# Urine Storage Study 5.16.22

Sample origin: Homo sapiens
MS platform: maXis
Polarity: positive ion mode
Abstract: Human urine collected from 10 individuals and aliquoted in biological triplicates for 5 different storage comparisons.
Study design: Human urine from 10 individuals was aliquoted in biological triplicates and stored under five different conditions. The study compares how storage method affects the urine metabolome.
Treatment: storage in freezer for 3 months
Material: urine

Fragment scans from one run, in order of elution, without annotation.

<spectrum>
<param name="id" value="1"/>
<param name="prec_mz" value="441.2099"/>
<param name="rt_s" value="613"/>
<mz>89.059 121.062 123.041 179.105 181.085 193.080 197.078 207.086 237.107 255.120</mz>
<intensity>431 799 999 455 738 431 503 486 517 738</intensity>
</spectrum>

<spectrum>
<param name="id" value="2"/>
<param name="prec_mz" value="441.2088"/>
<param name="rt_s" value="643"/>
<mz>89.061 121.064 123.040 137.057 163.073 179.067 181.084 223.093 237.110 253.106</mz>
<intensity>500 536 999 486 417 572 390 437 509 400</intensity>
</spectrum>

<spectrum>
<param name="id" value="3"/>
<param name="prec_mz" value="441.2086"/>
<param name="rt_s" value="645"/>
<mz>89.061 121.062 123.041 133.085 165.051 165.092 181.084 255.115 315.175 439.228</mz>
<intensity>280 492 999 586 275 403 430 314 335 367</intensity>
</spectrum>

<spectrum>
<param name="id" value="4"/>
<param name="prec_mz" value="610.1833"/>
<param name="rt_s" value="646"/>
<mz>149.045 167.056 221.082 239.096 240.096 285.010 299.060 355.070 356.070 357.072</mz>
<intensity>288 191 156 393 162 321 362 999 369 301</intensity>
</spectrum>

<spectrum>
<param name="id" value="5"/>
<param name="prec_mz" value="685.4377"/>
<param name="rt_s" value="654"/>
<mz>665.459 685.437</mz>
<intensity>6 999</intensity>
</spectrum>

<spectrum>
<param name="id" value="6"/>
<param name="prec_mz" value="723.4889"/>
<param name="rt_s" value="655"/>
<mz>495.266 496.270 551.330 552.333 607.392 608.397 663.455 664.460 685.438 686.441</mz>
<intensity>269 87 320 110 312 120 214 91 999 320</intensity>
</spectrum>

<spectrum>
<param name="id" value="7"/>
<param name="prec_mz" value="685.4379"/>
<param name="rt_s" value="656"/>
<mz>685.438</mz>
<intensity>999</intensity>
</spectrum>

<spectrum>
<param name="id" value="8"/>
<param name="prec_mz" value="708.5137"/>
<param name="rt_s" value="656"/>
<mz>439.204 495.267 496.271 551.330 552.334 607.393 608.396 663.456 664.459 708.515</mz>
<intensity>131 779 228 999 379 847 350 740 350 213</intensity>
</spectrum>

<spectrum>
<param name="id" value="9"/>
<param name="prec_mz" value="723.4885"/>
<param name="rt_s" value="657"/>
<mz>495.267 496.272 551.330 552.333 607.393 608.396 663.455 664.461 685.438 686.442</mz>
<intensity>185 54 202 76 174 70 117 47 999 323</intensity>
</spectrum>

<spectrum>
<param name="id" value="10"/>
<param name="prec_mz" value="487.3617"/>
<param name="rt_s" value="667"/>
<mz>123.042 181.081 197.075 209.080 223.094 255.121 269.136 283.114 485.303 487.363</mz>
<intensity>56 52 88 76 62 76 51 71 54 999</intensity>
</spectrum>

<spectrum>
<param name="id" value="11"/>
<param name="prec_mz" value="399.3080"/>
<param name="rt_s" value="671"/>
<mz>121.063 123.041 163.073 165.087 179.065 193.085 237.106 271.153 397.186 399.310</mz>
<intensity>135 77 50 79 55 75 58 91 54 999</intensity>
</spectrum>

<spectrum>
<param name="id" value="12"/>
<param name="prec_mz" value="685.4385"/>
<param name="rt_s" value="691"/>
<mz>123.041 181.082 223.097 253.108 255.119 293.136 329.161 683.357 683.635 685.437</mz>
<intensity>200 81 75 63 61 63 61 62 254 999</intensity>
</spectrum>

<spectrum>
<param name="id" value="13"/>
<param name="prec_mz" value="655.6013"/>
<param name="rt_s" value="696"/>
<mz>133.085 137.056 177.089 194.091 197.080 253.110 255.118 283.121 309.166 655.601</mz>
<intensity>31 35 35 30 35 33 36 29 29 999</intensity>
</spectrum>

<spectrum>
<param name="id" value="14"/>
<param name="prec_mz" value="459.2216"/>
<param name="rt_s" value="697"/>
<mz>123.041 137.056 193.081 197.078 237.110 255.125 457.348</mz>
<intensity>78 61 61 52 54 78 999</intensity>
</spectrum>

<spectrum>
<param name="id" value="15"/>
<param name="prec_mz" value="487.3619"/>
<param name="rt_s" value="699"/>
<mz>123.042 137.060 151.074 197.078 209.082 357.129 485.334 487.362</mz>
<intensity>110 69 49 87 56 47 52 999</intensity>
</spectrum>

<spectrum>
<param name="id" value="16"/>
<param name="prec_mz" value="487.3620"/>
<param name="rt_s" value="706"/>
<mz>123.040 137.061 181.083 209.078 485.239 485.358 487.361</mz>
<intensity>166 77 79 101 63 66 999</intensity>
</spectrum>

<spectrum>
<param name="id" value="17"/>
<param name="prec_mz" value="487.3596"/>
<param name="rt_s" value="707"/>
<mz>137.056 179.073 195.098 197.076 209.077 485.239 487.361</mz>
<intensity>82 61 63 103 138 54 999</intensity>
</spectrum>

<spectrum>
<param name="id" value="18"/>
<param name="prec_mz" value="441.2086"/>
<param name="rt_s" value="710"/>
<mz>121.064 123.040 137.054 179.106 181.082 195.102 197.079 237.107 251.123 295.153</mz>
<intensity>545 999 612 424 523 557 435 594 516 450</intensity>
</spectrum>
